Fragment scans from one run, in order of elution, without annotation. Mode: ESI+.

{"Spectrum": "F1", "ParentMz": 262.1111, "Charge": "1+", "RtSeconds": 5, "ions": [[73.0474, 444], [91.0580, 423], [108.8965, 30], [113.1010, 39], [210.2023, 32], [221.0845, 97], [239.0665, 47], [239.0950, 999]]}

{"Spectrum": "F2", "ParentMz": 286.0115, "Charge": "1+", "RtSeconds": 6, "ions": [[77.1054, 100], [95.8658, 79], [269.9770, 589], [270.9756, 147], [271.9785, 887], [286.0100, 999]]}

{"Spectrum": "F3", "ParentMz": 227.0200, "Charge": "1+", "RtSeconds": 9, "ions": [[69.0706, 481], [78.9939, 423], [220.8157, 999]]}

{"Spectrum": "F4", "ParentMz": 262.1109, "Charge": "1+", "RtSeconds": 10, "ions": [[73.0475, 494], [91.0579, 658], [219.9334, 65], [219.9543, 58], [221.0855, 92], [239.0952, 999]]}

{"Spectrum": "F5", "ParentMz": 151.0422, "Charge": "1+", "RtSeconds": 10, "ions": [[60.9608, 167], [73.0472, 367], [80.9173, 186], [81.0702, 478], [91.0577, 417], [93.0371, 278], [93.0546, 282], [95.0337, 338], [95.0856, 425], [100.9357, 392], [109.0643, 231], [109.1015, 280], [123.0798, 207], [151.0417, 999]]}

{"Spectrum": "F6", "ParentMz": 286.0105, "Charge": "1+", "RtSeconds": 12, "ions": [[146.8900, 94], [269.9777, 657], [270.9760, 131], [271.9789, 765], [276.0434, 94], [286.0092, 999]]}

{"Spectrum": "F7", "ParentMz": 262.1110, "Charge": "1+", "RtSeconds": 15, "ions": [[73.0474, 447], [91.0579, 475], [91.9123, 38], [99.8867, 33], [148.8471, 36], [221.0849, 108], [239.0949, 999]]}

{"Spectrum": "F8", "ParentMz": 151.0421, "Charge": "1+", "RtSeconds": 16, "ions": [[73.0474, 508], [73.1037, 213], [75.0266, 335], [75.0444, 238], [77.0235, 402], [81.0704, 376], [91.0583, 313], [93.0544, 514], [95.0855, 527], [100.9360, 650], [105.0699, 252], [109.0652, 463], [109.1017, 306], [151.0412, 999]]}

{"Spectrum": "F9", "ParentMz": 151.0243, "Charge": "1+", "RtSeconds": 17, "ions": [[67.0545, 171], [68.9435, 176], [81.0705, 244], [93.0696, 142], [95.0857, 310], [105.0697, 266], [109.0648, 321], [117.9659, 378], [123.0800, 246], [123.9647, 181], [128.0194, 333], [148.9770, 324], [151.0242, 999]]}

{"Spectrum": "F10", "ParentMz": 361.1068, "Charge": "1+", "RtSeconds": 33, "ions": [[54.0166, 55], [69.9101, 49], [111.9088, 46], [132.0033, 98], [134.0195, 67], [149.0300, 139], [191.0398, 142], [276.0924, 91], [293.1194, 999]]}

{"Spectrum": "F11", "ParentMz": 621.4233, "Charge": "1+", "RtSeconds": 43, "ions": [[57.0707, 32], [74.0971, 999], [140.9104, 32], [147.1860, 71], [171.7856, 32], [183.1625, 531], [185.1599, 126], [223.1577, 56]]}

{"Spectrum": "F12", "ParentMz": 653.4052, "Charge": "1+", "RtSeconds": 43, "ions": [[74.0971, 999], [147.1864, 46], [243.1738, 635], [303.3142, 104], [303.3496, 66], [359.4219, 41], [386.3235, 55]]}

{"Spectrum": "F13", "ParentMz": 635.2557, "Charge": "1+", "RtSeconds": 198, "ions": [[133.0384, 71], [186.0502, 416], [212.0296, 565], [230.0402, 999], [264.8017, 65], [303.3169, 67], [340.1132, 899], [426.3768, 58], [624.6027, 65]]}

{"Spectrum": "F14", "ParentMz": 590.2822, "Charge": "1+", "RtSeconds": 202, "ions": [[53.0651, 52], [80.1091, 51], [303.3278, 87], [437.2352, 999]]}

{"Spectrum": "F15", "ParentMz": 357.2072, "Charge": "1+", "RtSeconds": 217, "ions": [[117.0702, 8], [118.0736, 8], [131.0688, 5], [134.0971, 11], [135.1000, 9], [144.0809, 519], [145.0844, 515], [146.0878, 202], [162.0914, 9], [163.0951, 10], [181.1057, 7], [194.1190, 8], [195.1213, 14], [196.1234, 10], [212.1284, 79], [213.1316, 203], [214.1337, 177], [218.9308, 6], [224.1279, 14], [225.1318, 31], [226.1336, 32], [296.1555, 13], [328.1814, 17], [340.1810, 13], [357.2075, 999]]}

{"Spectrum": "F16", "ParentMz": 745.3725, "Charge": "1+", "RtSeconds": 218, "ions": [[144.0809, 284], [212.1282, 149], [224.1282, 26], [355.2015, 999]]}

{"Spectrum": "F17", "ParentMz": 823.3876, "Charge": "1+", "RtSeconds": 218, "ions": [[68.8843, 19], [144.0810, 260], [212.1284, 140], [216.9649, 122], [216.9905, 51], [224.1302, 25], [303.3310, 38], [337.3661, 24], [355.2015, 999], [568.9758, 25]]}

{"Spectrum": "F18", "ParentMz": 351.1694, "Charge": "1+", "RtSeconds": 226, "ions": [[91.0543, 32], [94.0656, 37], [130.0659, 40], [136.0766, 60], [137.0605, 28], [142.0650, 37], [144.0809, 981], [168.0809, 485], [170.0965, 391], [173.1081, 45], [174.1122, 42], [196.0759, 182], [196.2480, 31], [198.0911, 136], [202.0863, 216], [220.1138, 35], [228.1017, 570], [230.1171, 191], [251.0076, 28], [262.1237, 50], [291.1505, 59], [299.3090, 35], [303.3417, 51], [319.1011, 39], [319.1443, 846], [351.1678, 999]]}

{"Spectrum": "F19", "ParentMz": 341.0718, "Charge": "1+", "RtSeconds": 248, "ions": [[62.9824, 479], [84.0341, 33], [216.8135, 181], [216.8390, 69], [242.9856, 43], [255.0372, 81], [257.0024, 47], [257.9866, 47], [260.0027, 121], [265.0189, 46], [279.0353, 223], [281.0031, 95], [283.0291, 95], [297.0457, 662], [298.1639, 40], [298.9572, 41], [299.0145, 999], [303.3197, 74], [310.2491, 32], [313.0291, 132], [323.0601, 109], [325.7869, 35]]}

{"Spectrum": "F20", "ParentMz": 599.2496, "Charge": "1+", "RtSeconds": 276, "ions": [[218.8608, 97], [234.1278, 57], [240.8607, 31], [273.1047, 34], [301.1352, 39], [303.3222, 33], [331.1458, 56], [394.1561, 60], [406.1550, 82], [438.1852, 44], [439.1894, 51], [466.1764, 231], [471.1829, 87], [497.1963, 59], [530.3825, 30], [555.2232, 190], [581.2418, 71], [599.2501, 999]]}

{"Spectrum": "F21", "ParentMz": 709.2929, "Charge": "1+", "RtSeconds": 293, "ions": [[62.9824, 107], [90.9772, 999], [104.9096, 20], [169.1021, 21], [183.1769, 21], [212.0298, 194], [223.2481, 25], [244.0272, 39], [244.0558, 897], [332.1470, 521], [350.1563, 45], [354.1281, 56], [362.8781, 19], [400.1328, 34]]}

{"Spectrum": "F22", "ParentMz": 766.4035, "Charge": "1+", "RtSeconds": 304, "ions": [[66.8828, 60], [83.1112, 62], [109.0653, 106], [129.0320, 61], [276.9246, 62], [407.2038, 114], [580.3098, 296], [651.7107, 73], [766.3970, 999]]}

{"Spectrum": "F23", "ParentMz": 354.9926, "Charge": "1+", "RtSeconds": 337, "ions": [[90.8667, 27], [91.0577, 33], [119.8935, 32], [216.8542, 38], [216.8796, 194], [234.9674, 34], [252.9783, 40], [274.2336, 29], [280.9886, 36], [288.9794, 56], [298.9999, 353], [300.0030, 109], [300.9812, 33], [303.3234, 64], [309.1421, 33], [310.0386, 29], [311.0000, 311], [312.9797, 449], [313.9822, 72], [326.9951, 999], [330.9901, 664], [331.9957, 38], [342.9856, 31]]}

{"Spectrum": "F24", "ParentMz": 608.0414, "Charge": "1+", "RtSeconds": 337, "ions": [[50.0270, 31], [63.9657, 31], [89.0601, 44], [89.9104, 35], [139.8445, 32], [183.0971, 34], [202.0388, 36], [210.9322, 34], [216.8525, 214], [234.9682, 82], [287.0008, 41], [288.9779, 52], [299.0002, 96], [303.3294, 74], [310.9999, 888], [312.9801, 341], [326.9949, 999], [330.9901, 702], [340.9713, 52], [352.0303, 39], [354.0063, 37], [354.9901, 979], [358.9815, 70]]}

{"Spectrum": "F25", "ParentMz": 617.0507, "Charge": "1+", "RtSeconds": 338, "ions": [[62.9579, 39], [112.1276, 39], [125.9784, 47], [307.0087, 256], [335.0028, 115], [337.0205, 219], [353.0135, 999], [362.9980, 362], [381.0085, 546]]}

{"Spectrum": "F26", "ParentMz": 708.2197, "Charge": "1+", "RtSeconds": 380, "ions": [[74.0969, 40], [218.0211, 155], [235.0693, 32], [248.0936, 55], [251.1374, 34], [301.0161, 43], [303.1672, 90], [303.3277, 40], [325.0133, 90], [329.0102, 624], [331.1628, 102], [368.0201, 161], [370.0353, 72], [374.1681, 75], [400.0454, 999], [417.3283, 35], [676.1926, 57], [690.2079, 36]]}

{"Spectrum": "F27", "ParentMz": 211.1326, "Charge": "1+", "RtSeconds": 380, "ions": [[51.0017, 50], [52.9346, 40], [70.0657, 157], [71.0497, 159], [81.0706, 80], [86.0971, 94], [95.0862, 64], [98.0602, 58], [107.0865, 77], [109.0651, 46], [111.0441, 228], [113.0599, 55], [123.0807, 999], [125.0960, 177], [141.0910, 75], [144.0123, 45], [151.1114, 159], [153.0911, 785], [165.1280, 120], [193.1229, 61], [211.1316, 927]]}

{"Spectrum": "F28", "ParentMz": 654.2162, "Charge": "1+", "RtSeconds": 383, "ions": [[57.0096, 67], [100.0763, 371], [153.9005, 63], [179.1112, 66], [222.1143, 80], [248.0943, 255], [259.0828, 65], [261.1604, 86], [301.0139, 847], [302.0228, 344], [303.0359, 94], [329.0108, 999], [344.0208, 246], [346.0370, 786], [379.6514, 63], [383.0387, 88], [426.0627, 173]]}

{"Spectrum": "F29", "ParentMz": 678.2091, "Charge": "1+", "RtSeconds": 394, "ions": [[138.0528, 56], [154.0839, 28], [207.0688, 23], [218.1446, 43], [251.1375, 65], [277.1147, 26], [279.1300, 22], [303.1675, 32], [326.9922, 115], [329.0099, 18], [331.1612, 37], [348.1893, 78], [349.1916, 15], [360.1533, 67], [368.0365, 24], [369.0383, 40], [370.0349, 999], [370.0770, 16], [370.0897, 30], [374.1678, 53], [375.1751, 37], [376.1843, 107], [397.0339, 45], [406.0328, 24], [411.0616, 18], [425.0281, 14], [433.9142, 14], [450.0580, 18], [492.1064, 30], [538.1122, 102], [581.1525, 20], [616.0933, 13], [635.1661, 275], [678.2097, 137]]}

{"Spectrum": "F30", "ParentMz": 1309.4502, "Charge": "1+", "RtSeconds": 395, "ions": [[111.0059, 32], [118.8434, 33], [153.1389, 94], [176.1684, 38], [181.1337, 315], [207.0680, 144], [209.1287, 239], [222.1157, 86], [258.0795, 37], [268.9850, 83], [270.9825, 39], [285.9860, 66], [291.1705, 999], [299.0174, 184], [301.0348, 932], [302.0371, 95], [303.0320, 704], [339.0490, 77], [346.0562, 138], [348.0526, 117], [355.0434, 223], [357.0432, 186], [383.0385, 803], [384.0420, 73], [385.0372, 812], [426.0801, 257], [428.0799, 239], [557.3021, 46], [636.2194, 349], [638.2166, 419]]}

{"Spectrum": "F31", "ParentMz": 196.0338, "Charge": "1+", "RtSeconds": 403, "ions": [[56.9655, 595], [70.9614, 20], [76.9925, 22], [80.9458, 35], [91.0991, 22], [116.9663, 85], [130.9823, 82], [131.9522, 35], [141.0098, 24], [144.9976, 84], [150.0153, 43], [153.9988, 22], [155.0074, 24], [159.0206, 79], [159.9845, 21], [164.0126, 166], [171.0132, 40], [172.9931, 155], [173.0178, 885], [182.0231, 999], [185.0283, 24], [191.0284, 86]]}

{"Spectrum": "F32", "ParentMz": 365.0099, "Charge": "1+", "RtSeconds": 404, "ions": [[218.0990, 199], [218.1252, 89], [313.9862, 135], [341.9883, 236], [350.9983, 999], [355.9602, 189], [359.9982, 315], [365.0141, 576]]}

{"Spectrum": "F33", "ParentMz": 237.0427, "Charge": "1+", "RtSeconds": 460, "ions": [[55.9351, 56], [56.9655, 53], [59.0497, 14], [70.9810, 49], [74.9314, 101], [95.0495, 22], [128.9121, 15], [129.0209, 14], [139.0755, 23], [153.9984, 60], [165.0531, 16], [166.0069, 17], [175.0114, 16], [176.0190, 16], [183.9126, 65], [184.0166, 27], [190.0163, 16], [193.0216, 20], [196.0176, 54], [198.0140, 25], [199.0221, 49], [200.0288, 17], [201.9236, 42], [203.9392, 26], [205.0214, 141], [207.0193, 43], [213.0435, 22], [213.9226, 104], [214.0270, 503], [215.0095, 72], [217.9600, 65], [223.0323, 999], [231.0098, 24], [232.0382, 36]]}

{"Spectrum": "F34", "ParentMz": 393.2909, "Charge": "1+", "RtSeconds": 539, "ions": [[126.0529, 176], [209.1289, 80], [268.2637, 85], [290.2449, 145], [302.1870, 100], [335.3031, 254], [376.2595, 999]]}

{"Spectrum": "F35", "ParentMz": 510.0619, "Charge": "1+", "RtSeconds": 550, "ions": [[62.0588, 45], [74.0968, 177], [153.8555, 43], [181.8434, 43], [245.9561, 49], [303.3434, 104], [307.0933, 43], [365.1386, 999]]}

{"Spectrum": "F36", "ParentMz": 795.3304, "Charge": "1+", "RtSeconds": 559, "ions": [[114.0554, 11], [121.0650, 34], [127.0587, 12], [160.0347, 40], [181.8293, 13], [205.0949, 47], [218.2434, 59], [248.1375, 37], [294.1417, 71], [303.3250, 21], [317.1583, 31], [363.1627, 29], [377.1464, 41], [389.1800, 18], [391.1949, 193], [413.1788, 65], [428.1926, 18], [432.2225, 12], [460.2174, 76], [474.2005, 105], [482.1984, 27], [487.2310, 22], [513.2455, 44], [541.2424, 56], [558.2682, 18], [559.2524, 16], [584.2837, 179], [612.2737, 17], [630.2914, 140], [699.3400, 24], [727.3429, 999], [727.5555, 18], [749.3307, 58]]}

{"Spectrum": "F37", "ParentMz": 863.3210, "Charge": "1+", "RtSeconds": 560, "ions": [[67.9727, 58], [144.1255, 56], [158.0126, 62], [248.1368, 60], [270.9646, 66], [294.1420, 72], [391.1942, 160], [460.2188, 70], [474.2038, 77], [571.2531, 67], [584.2812, 152], [630.2873, 203], [691.1447, 59], [727.2035, 73], [727.3424, 999]]}

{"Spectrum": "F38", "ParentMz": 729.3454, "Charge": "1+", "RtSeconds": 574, "ions": [[58.0277, 174], [81.0380, 253], [193.8503, 212], [196.0944, 178], [263.8023, 211], [294.1419, 277], [391.1955, 999], [460.2181, 292], [476.2157, 435], [586.3011, 727], [632.3035, 887]]}

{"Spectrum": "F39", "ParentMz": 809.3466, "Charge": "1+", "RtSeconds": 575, "ions": [[64.9191, 11], [114.0547, 11], [121.0650, 13], [174.0494, 48], [205.0950, 18], [207.0740, 14], [217.1636, 59], [223.1041, 11], [233.0884, 14], [248.1363, 22], [285.7216, 11], [294.1424, 70], [303.3145, 14], [317.1581, 34], [331.1429, 13], [363.1636, 24], [377.1487, 24], [405.2118, 149], [427.1916, 54], [428.1953, 12], [474.2029, 74], [487.2366, 23], [496.2126, 20], [509.2132, 13], [513.2470, 36], [540.2588, 12], [541.2415, 51], [558.2664, 12], [559.2536, 15], [584.2842, 168], [630.2888, 129], [697.3701, 21], [713.3621, 13], [741.3583, 999], [741.4875, 11], [763.3421, 63]]}

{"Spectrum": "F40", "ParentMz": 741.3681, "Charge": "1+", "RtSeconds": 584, "ions": [[63.0176, 47], [104.9357, 54], [245.1505, 66], [294.1421, 127], [298.0334, 59], [299.0391, 83], [345.9653, 51], [363.1611, 72], [377.1478, 85], [405.2095, 148], [474.2021, 214], [541.2428, 65], [555.4722, 55], [559.2510, 71], [584.2830, 109], [630.2886, 405], [741.3578, 999]]}

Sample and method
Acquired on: Q Exactive HF
Preparation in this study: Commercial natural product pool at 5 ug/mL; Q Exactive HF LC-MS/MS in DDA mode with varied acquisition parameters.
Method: DDA, MS2 resolution 15K
Material: commercial natural products pool
Dose: 5 ug/mL
Project: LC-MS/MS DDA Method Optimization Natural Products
